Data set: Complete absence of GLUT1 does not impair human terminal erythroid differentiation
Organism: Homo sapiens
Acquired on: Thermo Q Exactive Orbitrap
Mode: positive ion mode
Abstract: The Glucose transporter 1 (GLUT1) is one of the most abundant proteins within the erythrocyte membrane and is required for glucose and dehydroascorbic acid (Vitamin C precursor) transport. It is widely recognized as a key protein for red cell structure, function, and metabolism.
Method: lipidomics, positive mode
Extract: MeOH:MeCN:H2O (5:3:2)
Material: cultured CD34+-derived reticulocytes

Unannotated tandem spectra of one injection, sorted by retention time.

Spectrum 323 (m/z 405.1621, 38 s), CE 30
peakList = [
    (323.1590, 100),
    (363.1518, 3)
]

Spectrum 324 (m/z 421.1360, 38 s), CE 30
peakList = [
    (76.9213, 1),
    (92.1021, 2),
    (133.1556, 1),
    (142.9482, 5),
    (185.2193, 1),
    (232.9689, 2),
    (279.8872, 1),
    (323.1584, 11),
    (331.8395, 2),
    (339.0901, 2),
    (339.1330, 100),
    (361.1156, 5),
    (365.3063, 1),
    (371.3138, 2)
]

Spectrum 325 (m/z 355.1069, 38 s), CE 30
peakList = [
    (92.1027, 7),
    (103.0757, 7),
    (164.9299, 5),
    (203.8955, 4),
    (332.8897, 4),
    (355.1074, 100)
]

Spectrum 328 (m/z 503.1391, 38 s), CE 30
peakList = [
    (59.0611, 4),
    (85.0113, 3),
    (92.1020, 8),
    (164.9302, 8),
    (258.9606, 3),
    (323.1587, 17),
    (339.1326, 100),
    (361.1134, 7),
    (379.1229, 5),
    (421.1365, 4)
]

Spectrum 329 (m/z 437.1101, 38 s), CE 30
peakList = [
    (335.1518, 19),
    (339.1336, 19),
    (355.1067, 100),
    (377.0853, 7)
]

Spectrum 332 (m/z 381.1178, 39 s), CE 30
peakList = [
    (70.0849, 5),
    (91.0478, 4),
    (92.1022, 8),
    (119.9824, 4),
    (120.8420, 4),
    (323.1590, 100),
    (323.1933, 3),
    (340.1372, 20),
    (341.1023, 5)
]

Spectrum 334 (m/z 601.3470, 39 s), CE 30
peakList = [
    (60.0384, 4),
    (72.0749, 5),
    (92.1012, 11),
    (92.1064, 5),
    (323.1310, 3),
    (323.1589, 100),
    (339.1302, 5),
    (344.9081, 4),
    (423.1152, 5),
    (486.5840, 5),
    (493.8204, 4),
    (536.7249, 4)
]

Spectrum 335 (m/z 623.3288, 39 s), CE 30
peakList = [
    (66.9756, 4),
    (132.8239, 5),
    (257.8808, 6),
    (323.1594, 100),
    (596.1562, 7),
    (623.3276, 14)
]

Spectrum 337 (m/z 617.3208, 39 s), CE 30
peakList = [
    (69.8846, 27),
    (92.0995, 49),
    (92.1050, 81),
    (99.9947, 30),
    (261.8468, 32),
    (339.1331, 100)
]

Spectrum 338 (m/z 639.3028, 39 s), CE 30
peakList = [
    (63.0257, 13),
    (92.1020, 40),
    (153.9676, 19),
    (232.8991, 18),
    (319.7087, 19),
    (339.1330, 100),
    (438.1161, 23)
]

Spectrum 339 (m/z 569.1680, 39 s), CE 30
peakList = [
    (113.8624, 7),
    (162.1398, 7),
    (299.8107, 8),
    (315.1054, 7),
    (323.1598, 100),
    (358.1400, 8)
]

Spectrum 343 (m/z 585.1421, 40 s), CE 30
peakList = [
    (56.9747, 21),
    (68.0926, 21),
    (84.1080, 22),
    (92.1038, 55),
    (130.0224, 31),
    (258.2578, 25),
    (293.9398, 23),
    (339.1331, 100),
    (363.2223, 30),
    (412.9672, 28),
    (486.4951, 24),
    (502.6816, 23)
]
